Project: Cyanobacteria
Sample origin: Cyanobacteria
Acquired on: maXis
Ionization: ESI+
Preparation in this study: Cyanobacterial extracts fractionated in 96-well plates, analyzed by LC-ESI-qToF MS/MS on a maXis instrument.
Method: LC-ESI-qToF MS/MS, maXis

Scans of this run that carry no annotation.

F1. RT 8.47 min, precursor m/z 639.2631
# Peak m/z,relative abundance
141.055,20.7
334.205,21.4
337.025,23.8
451.216,24.5
452.213,44.8
465.219,29.6
466.232,49.3
493.252,32.4
494.258,41.4
498.897,23.5
503.238,27.9
521.255,29.6
522.258,23.1
523.232,22.4
524.235,25.9
538.258,47.9
547.242,24.1
548.240,22.8
565.249,67.3
566.238,25.2
567.251,21.7
579.289,44.1
580.307,28.3
606.392,29.3
621.264,21.0
636.290,57.6
637.299,100.0
637.453,31.4

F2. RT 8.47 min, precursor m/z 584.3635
# Peak m/z,relative abundance
133.098,40.6
144.113,42.6
149.101,53.5
155.179,50.5
157.111,45.6
207.097,40.6
208.145,55.4
232.128,48.5
243.079,50.5
247.089,42.6
256.133,43.6
289.234,43.6
330.208,48.5
367.198,43.6
380.364,46.6
433.307,49.5
433.954,46.6
447.924,44.6
459.279,40.6
500.303,49.5
551.369,50.5
552.865,43.6
573.399,41.6
573.861,47.5
574.896,63.4
581.908,100.0
582.287,41.6
582.414,65.4

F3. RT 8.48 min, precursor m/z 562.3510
# Peak m/z,relative abundance
111.112,71.6
134.090,86.5
136.972,63.5
165.052,60.8
174.083,68.9
215.090,63.5
261.220,58.1
265.161,73.0
265.219,66.2
311.747,60.8
345.242,78.4
357.248,79.7
357.703,77.0
362.924,54.0
381.300,66.2
401.208,100.0
418.261,60.8
430.913,56.7
440.746,54.0
443.370,59.5
461.371,56.7
500.374,52.7
527.396,54.0
551.384,71.6
552.416,55.4
553.394,64.9
559.885,56.7
560.393,93.2

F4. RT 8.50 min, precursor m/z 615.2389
# Peak m/z,relative abundance
101.072,8.0
142.938,5.9
158.028,4.5
158.968,6.4
173.134,5.3
211.076,4.8
217.098,5.4
272.171,5.5
277.142,5.1
344.186,4.5
353.228,5.5
365.112,5.0
391.283,5.7
442.248,4.6
492.288,4.5
510.203,21.6
515.390,4.5
525.196,4.4
539.241,100.0
540.244,48.8
541.242,11.1
562.972,5.9
583.226,8.8
584.221,4.4
593.279,7.3
595.433,4.7
597.416,4.9
613.335,15.2

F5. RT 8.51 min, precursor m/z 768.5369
# Peak m/z,relative abundance
143.086,10.1
144.099,9.7
236.150,36.6
291.229,11.9
310.112,11.1
333.253,10.7
333.962,10.7
392.295,10.9
456.370,39.3
474.378,100.0
475.379,21.0
512.319,31.7
513.328,21.2
521.226,9.7
530.331,10.9
561.229,10.9
593.284,10.9
633.354,9.9
644.158,11.5
749.859,9.9
750.549,97.3
751.557,22.6
752.570,12.8
754.473,13.0
765.416,15.2
765.508,10.3
766.336,9.9
766.424,13.6

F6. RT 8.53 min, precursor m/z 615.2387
# Peak m/z,relative abundance
135.088,4.0
143.088,4.0
145.064,2.9
245.088,3.0
345.217,2.9
363.923,2.8
457.154,3.1
499.214,3.7
507.280,3.5
510.198,14.2
511.201,6.6
524.212,5.7
534.273,3.4
536.259,4.2
538.854,3.0
539.125,3.4
539.242,100.0
540.243,45.9
541.256,10.3
543.403,2.8
547.214,2.9
571.205,3.3
583.230,12.6
584.234,8.3
593.275,5.2
612.262,2.8
613.346,6.9
613.415,4.3

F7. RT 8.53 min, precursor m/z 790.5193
# Peak m/z,relative abundance
262.185,5.8
335.184,6.6
357.140,5.7
386.194,5.9
399.201,9.0
431.233,7.7
447.236,7.0
448.234,5.7
474.378,10.9
536.310,6.5
557.396,6.1
637.347,6.1
647.446,8.0
669.457,6.5
670.467,6.0
687.482,8.9
688.462,6.4
703.365,6.0
703.475,100.0
704.480,50.2
705.481,23.4
706.551,6.9
746.553,16.3
747.547,8.4
754.563,14.8
755.564,7.0
773.571,10.5
788.491,5.8

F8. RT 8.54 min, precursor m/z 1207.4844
# Peak m/z,relative abundance
271.191,3.6
396.386,3.3
497.237,3.4
538.529,3.5
539.242,100.0
540.246,28.9
540.359,3.3
541.250,12.5
568.051,3.4
575.098,3.8
583.235,12.2
584.236,3.5
585.236,3.7
593.275,35.2
594.273,9.0
595.276,3.6
596.287,3.9
599.257,3.6
613.429,4.5
615.258,39.2
616.259,11.4
617.259,6.1
618.272,4.1
632.213,5.7
768.558,3.6
930.065,3.4
1070.740,3.5
1202.590,3.4

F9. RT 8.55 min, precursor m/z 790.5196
# Peak m/z,relative abundance
119.085,5.2
174.075,5.4
184.080,5.4
236.147,5.1
237.148,5.2
323.072,5.2
335.181,22.3
349.197,6.6
432.235,6.3
447.244,12.0
451.122,5.9
491.360,8.1
507.854,6.2
516.327,5.4
534.269,5.7
625.175,5.3
687.481,5.4
688.480,8.3
689.494,10.7
703.475,100.0
703.569,5.1
704.476,51.1
705.476,21.1
731.472,15.6
746.546,13.6
747.538,6.4
754.549,11.5
772.565,6.1

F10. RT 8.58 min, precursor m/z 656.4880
# Peak m/z,relative abundance
173.133,22.7
183.090,31.0
201.102,28.7
226.943,26.4
234.136,22.7
236.149,31.9
237.155,27.8
257.248,24.1
313.265,22.7
331.203,20.4
333.165,21.8
343.178,23.1
352.053,21.3
379.216,23.6
418.280,81.0
420.282,24.5
456.365,22.2
474.378,100.0
475.383,55.6
476.402,22.2
496.318,21.3
512.826,22.7
583.233,22.7
615.263,30.1
617.270,24.5
620.417,23.6
637.511,24.1
654.321,31.5

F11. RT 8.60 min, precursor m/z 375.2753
# Peak m/z,relative abundance
113.056,15.1
150.136,17.4
190.082,17.4
207.847,14.7
213.160,15.5
231.180,15.5
239.237,17.8
248.160,15.9
260.891,15.9
261.196,15.9
263.158,19.8
273.068,20.5
300.314,16.3
305.149,14.3
323.139,19.4
328.211,17.8
333.289,15.5
333.881,16.7
336.099,17.1
337.246,18.6
345.127,23.3
346.660,19.8
354.241,26.0
367.839,15.9
373.183,18.2
373.209,16.3
373.273,100.0
373.698,18.2

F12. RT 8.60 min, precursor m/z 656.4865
# Peak m/z,relative abundance
105.068,28.7
114.057,28.7
136.049,26.3
140.984,30.4
144.107,25.1
174.942,28.1
183.125,26.9
233.050,29.2
236.148,100.0
237.151,33.9
264.921,32.7
270.977,31.6
297.184,28.1
385.130,33.9
418.277,62.0
419.282,69.6
419.328,25.1
472.293,25.1
474.379,95.3
475.376,39.7
533.740,26.9
534.250,26.9
535.295,25.1
591.408,35.7
592.304,24.6
638.743,28.1
653.417,38.6
654.690,31.6

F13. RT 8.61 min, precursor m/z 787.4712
# Peak m/z,relative abundance
184.064,33.8
222.155,32.4
226.953,60.3
235.173,39.7
236.147,36.0
300.170,32.4
301.208,32.4
307.229,36.0
335.184,37.5
362.196,37.5
375.281,40.4
389.073,33.8
467.246,37.5
474.373,89.0
475.384,44.1
491.263,100.0
492.254,46.3
504.742,36.8
537.310,69.9
539.341,34.6
621.357,35.3
638.844,34.6
646.361,35.3
650.268,33.1
670.834,33.1
703.521,43.4
747.429,36.0
785.231,34.6

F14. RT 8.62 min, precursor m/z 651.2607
# Peak m/z,relative abundance
157.101,11.8
226.947,14.2
236.157,22.7
307.186,12.7
339.272,12.2
363.266,11.8
411.201,11.8
474.385,18.1
486.199,15.1
487.213,20.5
545.249,28.6
573.249,84.9
574.251,55.2
575.255,13.3
591.264,19.0
601.245,37.8
602.244,21.0
627.536,11.8
632.507,13.8
633.269,100.0
633.393,18.3
634.273,62.7
635.279,13.3
636.269,12.9
647.377,17.5
647.440,12.0
649.300,15.7
649.438,22.5

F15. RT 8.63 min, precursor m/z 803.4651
# Peak m/z,relative abundance
204.119,27.3
315.107,46.7
329.116,32.1
371.164,42.3
444.187,32.6
491.264,55.9
492.267,33.9
519.360,34.4
537.261,33.5
563.284,53.7
564.292,35.2
577.291,35.2
579.318,27.3
591.314,31.3
605.315,28.6
619.345,38.3
620.338,41.4
674.392,54.6
675.367,91.2
691.408,34.8
703.397,27.3
715.402,100.0
716.418,60.4
717.411,30.4
785.482,33.0
788.566,27.8
800.455,30.4
801.481,66.1

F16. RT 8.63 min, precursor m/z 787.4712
# Peak m/z,relative abundance
109.026,24.1
158.968,27.7
162.120,27.2
169.104,25.1
173.128,24.1
195.103,29.8
221.150,29.8
243.079,32.5
245.069,28.8
303.236,24.1
308.264,24.1
337.118,25.6
341.165,25.6
399.218,33.5
425.209,24.1
455.325,36.1
474.392,38.7
491.259,100.0
492.271,29.3
497.303,25.6
537.287,41.9
538.320,39.8
571.380,25.6
668.501,25.1
731.562,29.8
754.555,29.3
772.988,26.7
783.464,28.8

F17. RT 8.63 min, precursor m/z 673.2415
# Peak m/z,relative abundance
121.098,61.6
123.082,58.1
196.141,48.9
204.982,67.5
208.131,81.4
245.131,57.0
265.981,77.9
290.936,51.2
321.175,50.0
325.053,58.1
342.202,52.3
353.265,52.3
377.269,52.3
395.189,53.5
451.701,61.6
495.184,51.2
496.327,52.3
531.421,53.5
591.420,83.7
597.245,61.6
598.253,67.5
604.504,59.3
613.233,55.8
614.259,83.7
615.242,51.2
641.291,50.0
670.953,86.1
671.442,100.0

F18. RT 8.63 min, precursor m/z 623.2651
# Peak m/z,relative abundance
173.139,30.9
227.152,24.6
459.213,30.4
460.256,24.6
475.215,29.0
477.247,61.8
478.234,39.6
479.217,26.6
489.225,48.3
495.269,27.5
503.249,30.9
505.234,26.1
515.241,29.5
531.241,68.6
532.243,31.9
533.241,28.5
534.272,30.9
535.223,27.5
549.246,37.7
551.264,100.0
552.267,30.4
553.263,29.5
559.232,34.8
560.232,33.8
605.277,38.2
606.269,77.3
621.238,25.1
621.427,43.5

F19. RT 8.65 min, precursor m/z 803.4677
# Peak m/z,relative abundance
315.103,12.8
343.153,9.4
373.116,12.1
425.217,19.6
491.260,37.2
492.265,11.9
551.284,9.3
563.281,23.7
564.287,19.9
577.298,18.9
579.318,9.3
619.339,16.3
620.346,14.7
633.343,8.8
634.357,10.7
673.391,15.6
674.401,25.2
675.393,11.3
687.407,10.6
688.420,9.3
715.402,100.0
716.406,65.6
717.408,9.4
785.474,33.0
787.487,16.9
788.573,10.9
799.562,8.8
801.469,23.0

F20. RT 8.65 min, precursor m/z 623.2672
# Peak m/z,relative abundance
129.077,22.9
321.161,23.3
420.226,22.2
422.235,28.7
475.210,24.4
477.230,34.2
485.233,23.6
486.222,34.9
489.221,27.3
494.260,23.3
499.208,24.4
503.246,25.1
504.239,29.8
515.242,48.7
521.210,60.7
531.242,100.0
532.238,39.6
541.221,23.6
549.245,46.5
550.255,53.4
551.263,56.4
552.265,56.7
559.231,50.2
560.236,53.1
561.238,23.6
605.271,74.6
605.375,22.9
621.423,25.4

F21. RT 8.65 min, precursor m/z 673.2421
# Peak m/z,relative abundance
179.084,49.5
181.124,44.6
271.246,43.7
313.208,54.3
340.210,43.7
345.183,48.5
357.211,46.6
364.260,61.2
384.201,44.6
391.208,49.5
493.335,47.6
501.199,47.6
512.345,43.7
535.193,44.6
541.179,65.0
551.196,57.3
552.225,60.2
555.210,46.6
585.365,51.5
591.425,55.3
613.239,79.6
614.245,56.3
629.272,63.1
641.238,100.0
642.456,44.6
646.301,60.2
670.513,50.5
671.457,76.7

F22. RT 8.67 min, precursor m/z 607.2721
# Peak m/z,relative abundance
183.117,14.5
225.138,14.2
246.182,14.0
285.056,14.2
313.171,13.7
325.272,14.2
357.207,14.5
431.222,12.9
445.199,20.2
446.214,21.5
459.221,14.2
473.228,13.7
474.218,19.6
485.237,13.2
506.245,13.4
519.238,40.6
520.249,19.1
532.253,14.8
547.269,100.0
548.270,23.4
550.260,21.2
578.251,32.8
579.254,29.6
591.453,14.2
604.471,13.7
605.347,15.6
605.413,18.0
605.472,13.7

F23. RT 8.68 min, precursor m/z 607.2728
# Peak m/z,relative abundance
132.988,14.9
149.024,15.6
181.103,14.5
333.278,15.6
337.311,19.9
351.285,19.2
446.207,20.4
447.207,18.8
459.224,29.9
474.241,19.2
475.246,17.6
505.225,17.9
507.230,15.6
519.238,33.9
533.252,40.5
534.261,15.2
547.270,100.0
548.269,39.1
549.254,26.2
551.256,16.3
578.250,66.0
579.255,22.8
592.269,34.6
593.264,23.5
595.258,14.7
602.429,20.4
604.392,14.7
605.426,21.3

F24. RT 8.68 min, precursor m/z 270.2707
# Peak m/z,relative abundance
123.119,86.9
137.133,73.8
156.887,72.1
159.121,100.0
213.125,78.7
223.165,77.0
224.207,65.6
229.082,68.9
268.168,81.9

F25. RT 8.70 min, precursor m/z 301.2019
# Peak m/z,relative abundance
106.085,16.2
121.100,16.5
124.117,14.8
145.066,21.8
147.055,13.4
153.049,17.3
167.091,14.4
196.180,15.1
212.240,13.0
224.126,19.4
233.124,13.4
235.130,24.6
239.236,13.4
240.239,48.6
241.239,15.5
250.986,13.0
257.247,21.5
258.102,14.1
258.251,100.0
259.255,22.2
260.258,12.7
269.172,16.2
275.264,14.1
276.262,33.1
277.261,14.1
283.177,13.7
284.183,13.7
299.143,12.7

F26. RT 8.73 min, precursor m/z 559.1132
# Peak m/z,relative abundance
108.084,8.9
118.077,9.6
122.110,8.6
181.124,9.4
207.038,9.3
223.064,8.8
224.062,8.4
279.206,8.8
281.181,7.4
287.196,8.9
301.212,100.0
302.215,24.4
332.149,7.4
371.099,10.4
372.109,11.1
378.224,8.1
391.231,9.1
392.744,9.4
393.237,10.3
401.724,7.4
470.270,8.3
492.132,10.3
500.258,10.8
541.358,7.6
551.368,8.1
555.845,8.6
556.582,8.1
557.386,19.0

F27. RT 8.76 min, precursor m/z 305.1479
# Peak m/z,relative abundance
135.113,37.0
167.032,39.5
184.082,42.0
188.125,37.0
192.929,37.8
235.130,30.2
252.211,31.9
297.082,37.0
302.094,33.6
303.107,100.0
303.152,26.1
303.233,36.1

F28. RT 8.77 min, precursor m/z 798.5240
# Peak m/z,relative abundance
103.036,10.0
231.183,9.5
236.151,14.0
291.109,9.8
307.230,15.3
309.241,12.5
351.253,12.8
431.284,9.6
447.309,11.2
461.328,9.8
469.283,12.0
491.269,11.5
513.312,9.8
543.408,13.8
565.299,18.3
585.446,13.0
586.443,10.2
591.311,13.3
598.429,15.3
675.372,100.0
676.451,10.8
677.386,11.3
693.424,15.8
705.408,11.2
717.421,23.3
757.442,21.8
785.489,9.5
798.526,10.3

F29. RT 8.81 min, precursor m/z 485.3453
# Peak m/z,relative abundance
131.084,66.7
158.965,82.1
164.097,57.7
165.001,56.4
180.113,61.5
233.182,56.4
249.190,57.7
260.197,57.7
273.148,74.4
305.139,65.4
316.117,55.1
319.185,64.1
334.115,67.9
346.131,70.5
360.200,64.1
371.199,70.5
371.652,67.9
375.163,56.4
400.183,60.2
442.190,57.7
452.303,65.4
453.298,71.8
468.310,59.0
471.209,65.4
482.348,100.0
483.336,56.4
483.383,56.4
483.422,71.8

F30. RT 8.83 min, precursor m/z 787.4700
# Peak m/z,relative abundance
127.041,30.3
157.102,23.9
175.146,24.4
185.044,26.4
186.122,23.9
220.941,29.3
236.150,37.1
257.195,23.9
260.210,25.4
261.110,25.9
279.183,35.6
285.150,32.2
307.225,34.6
331.186,31.2
346.220,41.0
374.215,26.8
491.263,32.2
493.273,24.9
507.260,30.3
508.254,35.1
509.280,24.4
520.296,29.3
535.291,34.6
567.141,25.9
579.234,28.3
583.435,43.4
770.507,29.3
785.479,100.0

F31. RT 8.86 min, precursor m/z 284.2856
# Peak m/z,relative abundance
95.017,32.0
95.083,32.0
97.102,35.1
125.090,47.6
135.110,32.0
150.138,38.3
153.131,33.6
156.137,43.7
158.156,35.1
163.145,32.0
165.162,35.9
167.155,35.9
168.147,43.7
170.057,46.1
199.171,35.1
203.035,31.2
206.967,31.2
208.220,33.6
227.149,47.6
227.215,48.4
245.165,36.7
246.082,37.5
247.242,60.9
250.255,35.9
259.161,35.1
265.109,39.1
265.250,100.0
282.280,37.5

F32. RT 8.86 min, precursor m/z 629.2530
# Peak m/z,relative abundance
143.083,8.3
172.111,4.3
177.110,5.1
200.953,4.2
212.051,4.3
258.242,4.2
261.135,4.7
263.231,4.2
271.243,4.4
275.197,4.3
328.153,4.3
349.307,4.5
385.157,4.4
415.251,4.9
463.164,4.4
505.310,4.3
509.789,4.3
510.201,14.1
511.195,4.9
524.212,9.2
538.222,5.0
539.240,100.0
540.244,52.2
541.241,7.0
583.219,11.0
610.459,6.2
626.297,4.7
627.415,5.2

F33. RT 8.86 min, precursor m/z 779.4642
# Peak m/z,relative abundance
105.034,45.3
123.042,45.3
204.128,37.3
236.147,57.1
271.200,39.7
286.186,38.9
314.290,52.4
327.103,38.9
357.154,45.3
364.169,39.7
384.338,48.4
385.175,38.1
391.259,38.9
429.236,38.9
447.309,40.5
474.380,53.2
475.380,38.1
508.334,56.3
565.314,49.2
585.346,39.7
585.455,57.9
599.426,39.7
603.466,49.2
619.451,38.9
623.410,38.9
692.417,39.7
764.579,57.1
777.465,100.0

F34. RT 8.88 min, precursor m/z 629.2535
# Peak m/z,relative abundance
111.124,4.8
119.089,3.5
171.112,6.5
267.125,4.0
275.166,4.8
288.114,3.5
294.169,3.5
314.284,4.8
337.260,3.5
361.155,4.0
377.694,3.9
394.034,3.8
407.279,3.8
510.204,10.3
511.206,8.5
515.231,3.5
539.240,100.0
539.400,3.7
540.244,43.1
541.253,13.6
554.261,5.4
583.240,4.2
584.236,4.5
595.174,4.1
600.542,4.1
617.678,4.5
626.402,4.3
627.424,7.2

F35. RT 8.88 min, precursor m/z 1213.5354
# Peak m/z,relative abundance
562.255,3.2
593.284,2.0
607.289,100.0
608.293,49.6
609.293,14.6
647.296,2.1

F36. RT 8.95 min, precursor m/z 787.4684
# Peak m/z,relative abundance
109.028,6.4
121.100,6.0
185.134,10.0
195.145,5.8
205.069,6.6
271.108,7.2
307.229,10.3
309.240,6.1
313.272,15.5
373.180,7.9
373.274,12.3
492.262,7.6
507.249,11.3
515.888,6.5
523.469,8.0
533.275,7.3
581.419,6.1
583.438,15.6
584.430,7.3
631.497,7.3
645.284,5.9
657.415,6.8
771.512,7.9
774.590,6.5
784.515,6.1
785.355,6.1
785.483,100.0
785.627,8.2

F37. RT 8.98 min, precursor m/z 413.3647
# Peak m/z,relative abundance
137.131,9.0
145.099,9.0
159.117,12.6
177.130,16.3
177.163,9.0
187.149,15.7
191.137,10.0
213.163,24.2
233.230,9.3
238.100,10.0
239.287,9.2
241.194,17.6
251.125,11.9
261.315,9.2
297.130,9.2
297.257,11.8
311.273,9.7
326.138,9.7
335.301,9.2
352.696,9.2
353.212,9.0
363.229,9.2
371.165,9.9
395.368,100.0
396.373,46.5
397.358,10.0
402.746,10.9
410.737,9.7

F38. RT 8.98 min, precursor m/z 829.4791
# Peak m/z,relative abundance
184.069,11.7
219.075,10.9
229.145,12.0
259.203,10.4
273.210,10.7
278.053,10.4
309.142,14.3
371.260,10.7
377.161,11.5
381.316,12.0
391.282,14.6
415.163,16.5
445.337,11.3
477.336,10.4
533.279,10.9
539.300,12.2
548.555,16.1
549.277,20.9
558.890,12.8
562.300,15.7
594.360,12.2
630.482,10.2
657.474,10.2
703.385,17.2
743.436,17.2
811.484,11.5
826.531,13.9
827.491,100.0

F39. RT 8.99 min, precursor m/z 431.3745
# Peak m/z,relative abundance
126.016,8.0
147.115,14.4
148.116,7.2
149.024,8.0
159.115,13.4
161.128,10.6
187.151,8.1
199.142,8.4
205.199,8.7
226.956,18.1
229.198,7.3
237.183,8.3
240.183,9.8
255.208,7.2
273.117,7.5
274.237,9.5
275.273,7.5
313.264,7.3
314.219,8.9
321.150,7.3
324.257,8.7
331.305,7.6
357.260,8.7
395.371,25.0
413.376,100.0
414.382,33.2
415.387,12.6
429.170,7.6

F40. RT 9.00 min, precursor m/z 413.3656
# Peak m/z,relative abundance
107.086,8.0
111.117,6.1
123.116,5.7
137.132,6.0
145.100,14.5
147.114,7.2
151.111,7.7
159.116,32.3
161.134,6.7
175.148,7.0
177.126,7.3
187.148,10.5
201.161,12.7
205.161,6.6
213.163,8.2
217.162,6.0
227.177,7.9
241.199,11.1
255.214,12.2
257.227,7.0
261.259,13.1
283.242,6.9
297.263,7.8
311.272,7.5
395.369,100.0
396.371,37.9
397.370,6.6
411.349,7.0

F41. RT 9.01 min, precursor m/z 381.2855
# Peak m/z,relative abundance
78.997,66.1
109.100,62.5
110.105,85.7
127.110,100.0
158.963,83.9
172.117,75.0
197.135,78.6
201.038,67.9
223.136,94.7
239.241,62.5
240.230,80.4
241.110,80.4
245.078,85.7
259.043,67.9
264.928,75.0
270.139,75.0
336.206,96.5
343.131,66.1
345.257,62.5
350.260,66.1
362.171,64.3
362.318,75.0
363.313,66.1
365.332,94.7
365.911,66.1
367.122,83.9
379.201,85.7
379.252,96.5

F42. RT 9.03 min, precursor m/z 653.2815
# Peak m/z,relative abundance
150.065,14.6
185.094,13.5
211.131,13.5
222.904,13.3
226.952,17.7
234.121,13.3
296.204,14.8
333.214,14.3
422.219,13.8
503.255,21.6
503.295,12.8
504.252,17.2
522.256,20.8
533.244,17.2
534.256,15.9
546.217,14.6
565.244,100.0
566.245,34.4
567.252,17.4
589.270,31.8
590.290,26.6
594.336,13.8
595.269,19.8
607.285,16.1
608.290,24.0
621.445,13.0
651.320,62.3
651.426,28.1

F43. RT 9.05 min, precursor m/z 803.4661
# Peak m/z,relative abundance
173.075,39.8
226.963,27.7
390.221,29.1
517.358,28.2
581.424,81.1
593.327,48.5
599.427,54.4
600.428,45.1
605.333,28.6
607.348,30.6
635.379,29.6
636.383,42.7
666.442,38.3
675.373,58.8
677.388,44.2
678.392,28.6
682.421,29.6
703.404,55.8
717.420,100.0
718.418,28.2
771.553,32.5
772.563,29.6
787.491,31.6
787.502,39.8
787.529,31.6
800.559,32.0
801.477,61.7
801.548,47.6

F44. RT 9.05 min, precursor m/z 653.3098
# Peak m/z,relative abundance
95.056,33.3
153.086,31.5
169.106,35.8
218.052,36.4
223.070,30.9
247.142,33.9
262.927,35.8
277.148,33.9
503.256,41.8
507.240,50.9
522.130,43.6
565.242,100.0
566.260,44.9
567.263,43.6
572.943,32.1
593.305,61.2
594.169,50.9
594.315,40.6
595.169,36.4
595.251,63.1
607.297,56.4
607.381,40.6
608.302,33.9
633.392,64.3
650.415,32.7
651.313,60.0
651.353,31.5
651.451,60.0

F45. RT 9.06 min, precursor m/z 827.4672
# Peak m/z,relative abundance
226.882,29.2
243.089,31.4
244.982,26.5
245.128,25.4
268.924,36.8
275.167,27.0
285.086,38.4
310.242,37.3
334.184,25.4
339.308,27.6
373.095,25.4
394.221,29.2
433.258,30.8
473.384,26.5
511.249,26.0
543.290,41.1
549.265,53.5
550.270,30.8
551.345,26.0
557.278,28.6
561.301,41.6
563.218,27.0
570.425,44.3
571.405,28.1
704.421,29.7
715.399,26.5
727.411,100.0
728.413,73.5

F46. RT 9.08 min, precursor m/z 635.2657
# Peak m/z,relative abundance
175.114,23.8
226.955,28.3
226.990,16.7
231.086,18.8
253.173,17.3
362.925,45.3
380.210,17.0
381.351,16.4
446.211,21.4
447.217,18.5
457.073,16.1
474.204,21.7
475.207,46.7
476.207,25.6
498.903,17.3
501.222,17.0
519.200,20.5
519.241,16.7
547.270,30.9
575.265,100.0
576.271,60.1
577.271,19.1
603.253,18.8
607.281,21.4
608.295,19.9
633.342,21.7
633.441,27.7
633.629,19.4

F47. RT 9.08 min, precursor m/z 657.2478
# Peak m/z,relative abundance
133.067,60.7
149.058,52.8
205.051,45.0
207.027,61.8
211.070,45.0
290.112,45.0
311.256,50.6
374.245,47.2
377.231,49.5
421.197,49.5
439.344,47.2
454.901,51.7
519.964,53.9
521.367,78.7
522.299,53.9
537.347,45.0
553.343,49.5
572.261,57.3
595.249,45.0
608.308,68.6
633.314,48.3
653.328,46.1
654.336,100.0
654.423,58.4
655.179,61.8
655.340,89.9
655.390,66.3
655.453,83.2

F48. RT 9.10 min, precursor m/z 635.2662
# Peak m/z,relative abundance
133.085,37.7
151.071,28.8
173.136,26.2
269.045,25.7
293.245,25.1
320.220,28.3
328.179,26.2
362.928,54.5
473.194,28.8
475.239,33.5
480.224,25.7
546.227,26.2
547.243,40.3
569.318,35.1
571.623,26.7
575.261,100.0
576.271,32.5
579.274,26.7
579.309,30.4
599.490,29.9
607.289,36.1
617.299,26.2
617.438,40.3
632.442,33.5
633.310,31.4
633.371,33.0
633.444,59.2
633.504,36.1

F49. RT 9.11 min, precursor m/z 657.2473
# Peak m/z,relative abundance
138.071,48.7
162.990,47.8
181.127,52.2
239.111,47.8
247.164,41.6
263.172,47.8
315.102,43.4
378.233,48.7
379.197,42.5
388.850,48.7
393.222,47.8
394.292,57.5
400.354,50.4
403.180,54.9
405.230,42.5
407.212,42.5
469.378,41.6
471.319,49.6
479.339,40.7
492.261,43.4
521.371,41.6
523.432,39.8
543.287,72.5
654.157,45.1
654.388,54.9
654.427,44.2
655.405,83.1
655.458,100.0

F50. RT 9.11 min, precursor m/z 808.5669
# Peak m/z,relative abundance
173.018,11.5
213.137,14.3
317.119,10.5
375.124,11.9
403.246,10.9
435.222,10.5
474.381,16.3
565.218,10.9
565.293,23.4
566.302,16.3
626.451,12.3
636.397,12.3
676.418,12.9
677.389,14.5
677.435,16.1
678.389,24.4
679.386,18.8
680.382,12.5
703.384,10.5
704.441,11.5
717.414,55.8
718.413,17.3
756.569,10.9
787.496,20.4
788.494,12.7
804.491,41.5
805.504,100.0
806.511,47.2

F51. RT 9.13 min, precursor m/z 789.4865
# Peak m/z,relative abundance
107.083,13.5
109.107,14.4
125.090,14.1
213.128,14.4
226.957,13.2
259.068,14.7
259.136,14.1
265.959,12.6
267.151,13.5
272.900,16.4
294.931,13.5
300.208,12.6
354.216,14.7
367.118,12.9
438.247,12.6
440.270,14.9
475.373,17.5
503.290,13.5
509.275,14.7
521.310,16.7
537.302,17.8
699.385,20.7
714.311,14.1
785.467,26.7
786.512,21.9
786.556,14.7
787.488,28.7
787.587,100.0
